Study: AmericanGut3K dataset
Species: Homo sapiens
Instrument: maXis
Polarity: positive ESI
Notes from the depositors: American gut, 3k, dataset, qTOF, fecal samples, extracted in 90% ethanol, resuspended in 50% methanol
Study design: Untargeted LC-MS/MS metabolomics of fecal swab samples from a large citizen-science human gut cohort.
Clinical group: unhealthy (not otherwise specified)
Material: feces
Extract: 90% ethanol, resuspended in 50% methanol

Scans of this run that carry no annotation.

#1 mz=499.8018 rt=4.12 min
<mz>498.2534 497.3302 496.9102 465.1862 449.2025 411.2073 387.1529 375.1084 360.3577 289.2304 286.3150 281.1750 279.1785 267.0993 265.1740 221.1346 199.1232 196.0858 193.0403 177.1119 177.0160 174.0704 165.0822 155.1006 151.0674 145.0189 133.0845 131.0677 126.0434 124.0806 120.0796 115.0741 103.0283 89.0590 87.0414 80.0530</mz>
<intensity>13 8 12 14 8 8 8 9 13 9 8 8 11 9 13 12 10 10 8 19 9 8 8 12 8 8 88 9 10 28 8 8 9 100 18 30</intensity>

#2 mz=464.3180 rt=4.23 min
<mz>449.3070 449.2537 448.2990 447.3016 446.3069 439.7918 430.2951 429.2890 403.4557 399.1250 391.1539 389.2555 376.6937 321.2221 285.2549 272.1629 269.1855 254.0926 239.1790 232.1447 229.1132 224.9899 195.0541 190.0883 187.1429 187.1029 171.1142 163.1134 162.1099 155.0636 147.0976 145.0962 133.0872 115.0737 108.0437 107.0435</mz>
<intensity>4 4 6 11 100 5 10 4 4 4 4 4 4 4 4 9 4 4 4 4 4 4 4 6 12 4 4 5 4 4 4 4 6 9 6 4</intensity>

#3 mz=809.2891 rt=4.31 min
<mz>809.2869 793.2544 792.2866 757.2944 740.7004 731.6257 712.4988 698.3558 668.3551 617.2185 580.4333 575.1809 475.1734 457.1746 369.1419 366.1788 351.0933 336.1323 326.1258 314.1638 301.1242 272.1105 255.1305 253.0383 243.0728 241.1322 215.0506 210.0849 209.2023 207.0380 201.1140 197.1293 189.1551 189.0926 185.1064 121.0737</mz>
<intensity>100 7 7 8 9 9 7 7 8 7 8 10 35 7 9 10 7 7 9 8 16 7 9 8 12 19 8 8 9 7 9 8 7 9 9 6</intensity>

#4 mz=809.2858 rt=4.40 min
<mz>809.2878 790.3243 750.1849 710.3661 706.0629 650.9202 633.2564 604.1747 586.2688 551.3121 521.1950 476.1633 475.1678 462.1542 457.1615 423.1541 414.2446 411.1487 390.1477 346.0785 342.1476 301.1218 300.1427 299.1382 285.1216 281.1295 241.1325 232.1289 229.1165 204.0795 199.1469 190.0860 175.0660 161.1108 113.0555 97.0307</mz>
<intensity>100 11 10 12 9 8 14 8 9 9 8 14 28 9 12 8 12 8 9 9 9 11 18 55 12 8 46 9 9 9 9 8 10 9 8 8</intensity>

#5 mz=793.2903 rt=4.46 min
<mz>793.2945 782.9036 772.2928 687.7894 674.2719 603.1812 573.0932 489.1409 476.1634 475.1745 458.1690 457.1561 450.1848 385.0549 329.1688 327.1955 313.1231 301.1158 300.1411 299.1401 294.9416 284.1178 283.1021 271.1378 267.1147 255.1138 241.1305 241.0958 240.1264 232.1283 224.1016 189.0759 168.0990 151.0784 148.0717 133.0825</mz>
<intensity>100 8 8 8 9 9 10 10 13 48 13 13 10 8 8 8 13 12 21 77 8 9 20 8 10 14 8 19 11 10 10 9 9 8 10 11</intensity>

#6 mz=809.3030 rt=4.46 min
<mz>807.7199 807.0053 791.2722 747.2800 718.7189 700.8076 700.1884 685.8337 659.6497 603.1890 589.1865 587.2061 550.1564 515.2256 475.1725 462.2247 434.1180 428.2602 371.2187 301.1174 300.1320 299.1328 281.1270 269.1344 265.1424 253.0849 227.1243 225.1039 213.1364 207.1186 205.0983 190.1095 179.1118 164.0853 131.0687 99.0791</mz>
<intensity>22 22 28 21 22 26 22 22 21 49 24 25 22 32 100 24 23 29 24 44 25 61 35 25 22 22 27 40 21 23 23 40 21 21 23 22</intensity>

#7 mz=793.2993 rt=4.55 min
<mz>793.2936 791.2810 782.4711 775.2825 767.2573 704.3693 675.1935 652.0039 603.1824 523.8746 477.1705 476.1721 475.1780 457.1525 427.1447 335.1011 302.1281 301.1124 300.1382 299.1384 295.1113 293.1382 285.1164 284.1165 283.1050 268.0952 256.1250 255.1139 242.1010 241.0907 227.1173 212.1324 191.1236 177.1046 105.0660 87.0458</mz>
<intensity>100 7 6 7 8 8 9 7 11 7 7 15 24 9 8 7 8 20 17 70 7 7 12 12 15 8 7 26 7 8 9 7 11 10 6 9</intensity>

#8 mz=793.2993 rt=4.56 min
<mz>793.2982 791.2746 774.0804 773.2678 617.2468 603.1719 477.1801 476.1742 475.1672 459.1318 457.1524 357.1228 326.1243 303.1381 302.1582 301.1430 301.1133 300.1328 299.1400 284.1040 283.1083 283.0324 276.9879 265.1763 265.1480 257.1326 255.7183 255.1069 241.1909 241.1388 241.0953 205.2391 197.1073 146.0939 135.1159 87.0432</mz>
<intensity>100 10 7 7 10 8 10 11 24 7 8 8 6 9 7 9 31 12 41 7 21 6 6 6 8 8 8 28 6 7 11 6 8 6 6 14</intensity>

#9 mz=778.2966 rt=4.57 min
<mz>778.2939 775.4402 748.4045 697.3203 689.8480 639.2164 605.6053 522.0697 520.3016 515.2488 496.5762 431.1700 428.9076 346.9207 322.8874 310.1311 299.1276 289.0975 283.1162 273.1343 255.1132 243.1503 242.1337 236.1160 221.1398 177.1127 161.0777 142.9384 139.0036 133.0854 125.0936 124.0401 90.0619 89.0624 87.0417 80.1009</mz>
<intensity>100 16 17 20 17 17 15 14 15 19 23 16 14 21 19 15 29 19 16 27 29 28 14 15 18 18 20 16 14 28 17 20 15 17 14 17</intensity>

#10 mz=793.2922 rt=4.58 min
<mz>793.2925 790.4792 740.1527 717.2198 605.2080 604.1921 587.1874 582.7385 499.2316 477.1485 476.1704 475.1709 457.1559 417.1280 385.0926 351.6914 331.2067 303.1396 302.1181 301.1489 301.1194 300.1399 299.1379 283.1040 267.1352 257.1247 255.1107 242.1039 241.1316 241.0928 240.1032 239.1214 225.1023 212.0994 177.1069 131.0688</mz>
<intensity>100 5 4 4 6 6 5 4 5 5 9 23 14 4 5 6 4 4 6 5 16 11 67 10 6 5 20 6 5 9 4 6 5 7 5 4</intensity>

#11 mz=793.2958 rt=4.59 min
<mz>793.2977 791.2701 790.4755 761.2796 699.3469 677.9655 603.1849 476.1881 475.1692 459.1397 457.1527 438.3010 401.2264 354.7020 328.1369 301.1171 300.1371 299.1388 291.2256 285.1278 283.1040 281.1256 264.1777 256.1252 255.1093 253.1357 242.0969 241.1333 241.0936 237.1041 227.1203 225.0976 223.0899 221.1283 146.0940 133.0756</mz>
<intensity>100 11 7 4 4 4 5 6 28 5 7 6 4 4 4 13 6 37 4 5 6 5 4 4 10 5 4 5 15 4 4 7 4 5 5 5</intensity>

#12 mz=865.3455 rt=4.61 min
<mz>865.3499 862.3973 858.0427 846.7664 845.3332 816.1318 785.8654 781.9635 759.8288 741.3900 629.6353 612.6129 605.1289 533.0312 497.1784 464.2932 430.1112 429.1160 401.1791 386.0887 385.1041 373.1986 369.1316 335.1660 246.1453 229.1186 218.1193 194.0545 193.0551 166.0879 156.9260 134.0920 133.1014 124.0793 121.1022 85.0643</mz>
<intensity>100 11 7 5 10 6 7 6 5 5 5 5 6 5 6 6 5 6 12 19 9 8 5 6 5 5 7 5 5 5 6 6 5 7 7 5</intensity>

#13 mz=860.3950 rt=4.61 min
<mz>860.3987 858.4137 853.2936 843.3967 734.4162 703.3369 684.2161 577.1942 559.1859 513.8653 507.3044 505.1866 473.1442 429.1173 423.2157 388.1536 386.0974 385.0925 341.0640 315.1958 292.9699 257.0586 238.9496 238.0819 219.1090 219.0601 205.0076 193.0482 177.1097 176.1122 168.1068 161.1195 160.0025 143.9876 133.0889 87.0445</mz>
<intensity>100 28 27 26 22 21 23 28 22 25 25 20 33 98 20 21 33 90 24 24 22 29 21 24 26 24 23 59 63 24 27 33 22 24 42 28</intensity>

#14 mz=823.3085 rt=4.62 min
<mz>823.3034 821.4730 821.4186 821.3183 820.9685 700.4769 671.5025 621.2399 614.7916 602.2143 513.7752 476.1801 475.1670 457.1560 427.9673 426.1748 416.3103 411.2256 370.0361 323.1458 315.0909 299.1409 281.1156 269.0906 267.1075 255.1157 243.1071 241.1307 241.0916 225.0959 210.1368 189.1086 180.1140 177.1096 159.1048 97.0257</mz>
<intensity>100 14 10 44 11 9 8 12 9 9 10 8 16 11 10 12 9 12 12 11 15 14 11 11 8 10 12 16 9 14 10 8 15 16 13 9</intensity>

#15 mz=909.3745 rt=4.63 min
<mz>909.3778 907.4744 907.2994 905.3978 887.0635 837.2529 745.1162 693.4257 668.3651 610.7139 570.4809 563.1582 561.3123 537.2695 489.3366 489.2957 474.1592 468.1106 464.2191 386.0882 385.0744 373.1366 363.1752 358.0301 346.2059 345.6771 337.0166 310.8689 279.2298 243.2127 199.1068 193.0495 149.1327 147.0826 133.0906 102.0453</mz>
<intensity>100 10 9 10 8 7 9 8 10 10 8 10 7 7 9 8 10 8 8 13 9 10 14 9 10 8 7 8 10 8 7 16 7 8 10 7</intensity>

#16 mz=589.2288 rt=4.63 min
<mz>589.2302 587.2853 586.3346 574.3126 571.0381 569.8672 537.3221 512.3056 430.1449 416.2543 408.1558 407.7000 341.1472 316.8649 301.1095 291.1606 289.1569 256.1200 255.1157 243.1602 243.1148 206.1116 199.1313 183.1292 177.1094 157.0842 146.0894 133.0841 126.0207 124.0794 113.0546 109.0951 102.0647 100.0434 89.0611 87.0445</mz>
<intensity>100 11 11 8 9 8 8 20 8 10 12 9 10 8 15 8 8 13 14 9 16 8 12 8 21 8 24 36 9 16 8 8 21 9 15 16</intensity>

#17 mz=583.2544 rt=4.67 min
<mz>583.2584 565.2403 451.1982 403.1767 391.1702 372.1809 332.6857 332.1601 330.1637 329.7265 311.1527 305.1343 300.1510 298.3051 298.1230 297.1208 285.1234 279.8203 271.0977 269.1315 258.9257 257.8102 239.1173 227.1139 226.1466 225.1134 223.1526 209.0995 199.1261 193.0841 186.8272 155.0977 138.9988 133.0834 101.0964 89.0574</mz>
<intensity>100 5 3 4 3 4 3 3 3 3 3 3 3 4 3 66 4 3 3 6 5 3 6 8 3 3 3 6 4 4 4 3 3 6 3 6</intensity>

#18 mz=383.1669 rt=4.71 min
<mz>383.1701 381.1848 366.2580 363.3033 362.8630 339.2664 338.2939 337.0980 327.3945 323.1499 323.1075 321.1717 321.1194 314.0919 263.1282 251.2329 248.9778 237.1482 213.9704 205.1894 198.2107 165.1059 157.0754 156.1372 133.0721 121.0999 110.0745 95.0840 93.0681 81.0694 79.0511 77.0395</mz>
<intensity>100 16 5 4 4 6 8 6 5 12 6 4 4 5 7 5 6 10 5 4 6 13 5 4 4 19 6 7 6 5 11 5</intensity>

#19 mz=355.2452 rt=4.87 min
<mz>355.2456 353.3359 353.2303 353.1976 338.1944 337.2299 331.2648 323.2377 323.0493 314.2947 306.0607 300.1218 298.6920 290.0872 266.1519 244.2093 237.0675 213.0804 199.0459 175.1470 173.0605 171.0109 158.0915 153.1245 151.0725 143.0023 125.1301 98.9899 81.0680</mz>
<intensity>100 3 16 2 3 2 2 2 3 2 3 3 5 2 4 4 4 3 5 3 2 2 3 3 2 2 3 3 4</intensity>

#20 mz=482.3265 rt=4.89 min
<mz>480.2136 479.1986 473.2104 465.3195 464.3223 462.3235 457.1547 450.2011 448.3138 447.3107 446.3082 417.1555 340.2671 339.2689 334.1606 329.1154 297.1211 294.1036 260.1318 230.1248 217.1583 215.1787 201.1585 200.1425 189.1190 177.1196 175.1490 167.0978 161.1316 159.1209 147.1218 145.1001 135.1165 131.0862 119.0825 118.0939</mz>
<intensity>9 8 5 12 33 5 6 6 8 23 100 5 9 8 4 7 6 4 4 6 4 7 9 5 4 6 5 5 8 5 4 6 6 4 5 6</intensity>

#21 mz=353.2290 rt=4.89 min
<mz>353.2292 351.1300 337.1826 336.2434 335.1828 310.0260 295.1606 294.1154 291.1983 239.0876 228.1976 194.0180 175.1447 162.0505 151.1462 149.1292 134.1015 79.0560</mz>
<intensity>100 4 4 5 4 4 5 4 4 5 6 7 7 6 7 5 4 7</intensity>

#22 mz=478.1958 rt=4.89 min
<mz>478.2009 475.3681 468.6971 464.2120 460.1907 450.1989 446.3105 393.1737 391.2036 391.1141 390.1833 386.1717 378.2076 364.1511 336.1935 318.1596 307.1901 302.1302 297.1254 288.1150 272.1128 269.1458 267.1112 254.0906 241.1794 241.0560 231.2101 203.1312 195.0885 173.1362 159.1206 153.1261 149.0570 131.0841 89.0613 75.9056</mz>
<intensity>100 8 11 10 14 49 20 12 9 9 12 9 8 8 8 8 8 9 33 8 8 9 8 8 9 8 9 8 9 13 9 9 8 8 9 9</intensity>

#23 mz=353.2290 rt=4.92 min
<mz>353.2289 351.2129 345.0979 344.0919 342.2281 336.2787 319.1798 315.0764 311.2643 311.1812 293.2045 283.1566 277.0785 275.1696 274.2737 191.1068 191.0765 189.0505 187.0280 186.9984 171.9480 150.0607 147.0761 146.0819 133.1060 133.0844 131.0835 125.0826 124.9368 85.0969</mz>
<intensity>100 7 4 3 7 5 4 3 3 4 3 7 4 8 3 3 3 5 3 3 3 4 5 4 4 3 3 3 3 4</intensity>

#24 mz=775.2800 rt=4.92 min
<mz>773.4206 727.6425 698.9315 664.6013 527.3540 465.2573 459.1353 410.7332 368.3502 353.2207 309.1897 301.1494 301.1012 300.1361 299.1386 284.1072 283.1041 265.1653 255.1110 254.1665 243.1485 221.1360 219.1193 190.1158 177.1103 175.0976 168.1091 159.0573 146.0923 134.0915 133.0845 131.0707 124.0796 117.0901 102.0702 89.0598</mz>
<intensity>10 9 12 10 9 9 18 9 11 13 15 10 9 10 56 12 18 14 14 13 10 29 9 9 29 14 13 9 21 11 100 14 18 15 16 79</intensity>

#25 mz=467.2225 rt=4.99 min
<mz>467.2209 465.2539 459.2186 450.6867 435.1798 410.1866 409.2632 409.2158 409.1825 409.1484 407.2036 388.2177 381.1685 349.1625 348.1920 347.1886 325.1969 317.1776 298.1298 287.1590 250.1907 248.1761 229.1203 212.8684 212.0936 205.1941 204.9648 199.0950 196.9376 187.1551 147.1158 135.1145 120.0797 117.0686 99.0784 91.0495</mz>
<intensity>100 5 5 4 4 8 4 6 6 4 23 5 5 6 4 8 4 5 5 7 4 5 4 5 4 6 4 4 7 5 24 4 6 6 4 7</intensity>

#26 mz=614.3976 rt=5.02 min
<mz>611.3459 611.2603 595.3864 577.3698 577.3045 560.3630 559.3671 542.3524 541.3427 402.3442 401.3419 384.3343 383.3327 381.3120 366.3212 365.3205 363.3111 318.1362 301.1185 299.1363 284.1133 271.1401 255.2113 255.1089 227.1780 215.1764 213.1585 199.1584 170.0963 159.1156 141.0171 133.0808 128.0773 127.1122 117.0941 89.0528</mz>
<intensity>5 7 6 21 5 20 42 7 9 12 28 51 100 6 30 70 5 5 9 21 7 6 9 5 6 7 9 5 5 9 17 8 6 7 8 6</intensity>

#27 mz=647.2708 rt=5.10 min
<mz>647.2712 645.4017 644.0059 581.2386 443.1711 441.1623 415.2638 347.1589 343.1244 327.1309 315.1330 303.1333 301.1533 301.1102 300.1425 299.1390 295.1025 285.1230 284.1133 283.1066 271.1426 269.1081 255.1108 253.1313 248.1152 239.1113 237.1031 229.1238 227.1046 225.1021 215.0831 206.1024 183.1021 180.0708 136.0751 124.0787</mz>
<intensity>100 6 5 10 6 6 5 9 6 16 7 8 5 10 19 80 6 5 8 13 14 5 19 8 8 5 5 5 5 11 6 5 5 5 6 7</intensity>

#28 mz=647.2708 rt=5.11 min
<mz>647.2705 644.0051 619.1703 470.2906 453.2148 443.1822 441.1759 397.1905 329.1473 321.1487 301.1186 300.1380 299.1384 293.0836 287.1393 286.1269 284.1158 271.1436 267.1143 257.1188 255.1144 253.0739 241.1185 240.0845 227.1218 226.1124 225.0986 217.1111 215.0754 212.1296 211.1272 208.1114 179.0562 177.1095 162.0888 149.0206</mz>
<intensity>100 5 2 2 2 4 6 3 2 3 3 7 39 2 2 2 2 7 3 4 6 2 2 2 3 3 4 2 3 2 2 3 2 2 2 3</intensity>

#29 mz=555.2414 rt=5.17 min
<mz>555.2469 553.3321 553.2642 553.1526 552.2552 540.2003 510.2650 496.2103 495.2128 493.2546 492.4055 435.1990 433.2193 403.1722 393.2507 375.2090 375.1779 320.1804 315.1548 313.1754 291.7314 251.1647 233.7813 231.1679 197.0757 192.1462 174.1397 157.0982 146.1019 145.1012 128.1667 127.0786 118.0659 117.0648 107.0872 96.0465</mz>
<intensity>100 6 83 5 10 5 5 6 11 10 4 8 17 5 5 7 5 4 6 8 4 9 5 5 5 5 6 5 4 14 6 5 5 10 5 5</intensity>

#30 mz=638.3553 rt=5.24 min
<mz>636.3406 604.8340 598.1951 590.2272 577.2631 517.2436 463.3179 463.2774 462.3201 444.3110 439.2809 402.1404 401.1563 392.2579 387.2891 357.1518 343.1299 324.2527 317.2486 309.2181 268.1037 266.1883 265.1744 247.0942 246.2686 246.1673 238.9328 227.1103 194.0892 189.1227 175.1096 175.0737 166.0870 151.0739 143.0821 136.0624</mz>
<intensity>10 9 8 9 15 13 34 8 100 8 8 8 7 9 28 8 59 16 8 11 8 7 8 21 9 8 8 8 8 11 12 17 9 72 7 9</intensity>

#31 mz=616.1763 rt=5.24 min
<mz>616.1770 614.1808 613.2986 559.1707 558.1657 557.1631 556.2193 556.1661 555.1675 539.9993 500.1508 499.1530 498.1474 497.1431 496.1543 485.1387 484.1333 483.1254 482.1196 481.9699 471.1301 470.1206 469.1067 468.1043 415.9802 393.9684 329.9510 299.1431 299.1015 289.1617 267.9411 256.1783 246.9202 230.2499 227.9233 98.9856</mz>
<intensity>100 7 1 2 11 29 1 1 3 1 1 10 18 8 1 1 1 3 1 1 1 1 1 1 1 1 1 3 1 1 1 1 1 1 1 1</intensity>

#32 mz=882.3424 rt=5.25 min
<mz>780.1126 636.1923 618.1790 617.1768 616.3466 616.1789 615.2519 615.1922 614.1785 560.1814 558.1705 557.1605 557.1044 555.1723 498.1433 483.2603 383.2194 341.1154 299.1309 272.1012</mz>
<intensity>3 2 6 43 3 100 3 5 7 2 8 29 3 2 3 3 2 2 4 2</intensity>

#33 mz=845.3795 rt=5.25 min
<mz>843.4201 842.4501 841.4755 815.4642 807.5555 698.7686 618.1839 618.0919 617.1791 616.1766 614.1874 613.4988 582.2748 559.1722 558.1666 557.1590 533.2432 531.2531 498.1534 489.8907 470.2943 437.1899 416.2066 415.2048 404.7195 388.1642 375.2419 281.1192 242.1339 223.1465 145.1006 136.0801 133.0833 119.0856 115.9545 89.0567</mz>
<intensity>8 11 17 10 8 10 12 9 45 100 14 13 9 8 27 32 10 9 12 9 8 17 12 43 10 12 8 14 9 9 11 15 8 20 11 14</intensity>

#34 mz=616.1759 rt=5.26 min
<mz>616.1761 614.1785 613.2712 611.8752 559.1647 558.1635 557.1630 555.1678 540.0118 528.1298 500.1612 499.1506 498.1498 497.1429 496.1453 495.1460 483.1213 481.1299 477.9990 475.9957 453.2488 315.1918 299.1397 290.9242 265.9434 212.9152 89.0609</mz>
<intensity>100 5 1 1 2 11 29 2 1 1 2 7 21 8 1 1 4 1 1 1 1 1 1 1 1 1 1</intensity>

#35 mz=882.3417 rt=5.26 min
<mz>882.3467 880.3472 636.1967 619.1977 618.1805 617.1777 616.1760 616.0259 615.2365 615.1894 614.1893 559.1667 558.1671 557.1621 556.1769 498.1530 467.2252 421.2180 93.0680</mz>
<intensity>5 3 2 3 10 33 100 3 3 9 4 3 12 21 2 6 2 2 2</intensity>

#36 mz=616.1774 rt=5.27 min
<mz>616.1768 614.1776 613.3253 613.2481 559.1614 558.1647 557.1648 556.1573 555.1729 542.1395 540.0029 500.1537 499.1542 498.1499 497.1429 496.1483 484.1245 483.1247 482.1198 481.1129 470.1140 413.9772 393.9661 334.9435 315.1966 299.1420 287.9491 281.1304 269.9388 267.9416 246.9214 245.9292 228.9118 133.0892</mz>
<intensity>100 7 1 1 2 8 24 1 2 1 1 1 8 20 6 1 1 3 1 1 1 1 1 1 1 1 1 1 1 1 1 1 1 1</intensity>

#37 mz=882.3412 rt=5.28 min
<mz>807.5793 619.1921 618.1821 617.1789 616.1766 615.1815 614.1773 612.2238 611.3402 559.1664 558.1572 557.1600 543.1328 506.3787 498.1481 469.5330</mz>
<intensity>3 2 5 29 100 4 9 2 2 3 6 20 3 3 10 2</intensity>

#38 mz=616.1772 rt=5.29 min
<mz>616.1776 614.1796 559.1686 558.1639 558.1047 557.1634 556.1658 555.1686 500.1570 499.1496 498.1495 497.1422 496.1548 485.1308 484.1318 483.1257 482.1109 481.1288 469.1093 468.1006 467.0897 299.1318 227.9216 212.9128 133.0831</mz>
<intensity>100 8 1 13 1 36 1 2 2 9 23 7 1 1 1 2 1 1 1 1 1 1 1 1 1</intensity>

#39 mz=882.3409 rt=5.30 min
<mz>867.7936 778.4847 739.3726 714.9048 689.5543 688.3135 618.4255 618.1862 617.1773 616.1797 615.1708 614.1734 609.0526 567.2343 559.1686 558.1771 558.1204 557.1628 556.1799 555.1646 499.1487 498.1447 454.2411 388.1668 357.1383 357.0348 349.1457 309.2859 300.2493</mz>
<intensity>2 3 2 2 2 2 3 15 42 100 7 9 2 2 3 6 3 16 3 3 3 3 3 3 6 2 2 3 2</intensity>

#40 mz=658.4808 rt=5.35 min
<mz>655.3762 618.1804 617.1800 616.1766 615.1625 614.1840 559.1598 558.1660 557.1620 555.1605 499.1519 498.1509 497.1459 483.1098 357.1453 349.2572 343.1319 233.1712 176.1381 175.1326 118.0926 117.0900 115.0729</mz>
<intensity>3 7 29 100 3 5 3 16 37 3 5 26 5 3 3 4 2 5 2 13 2 20 2</intensity>
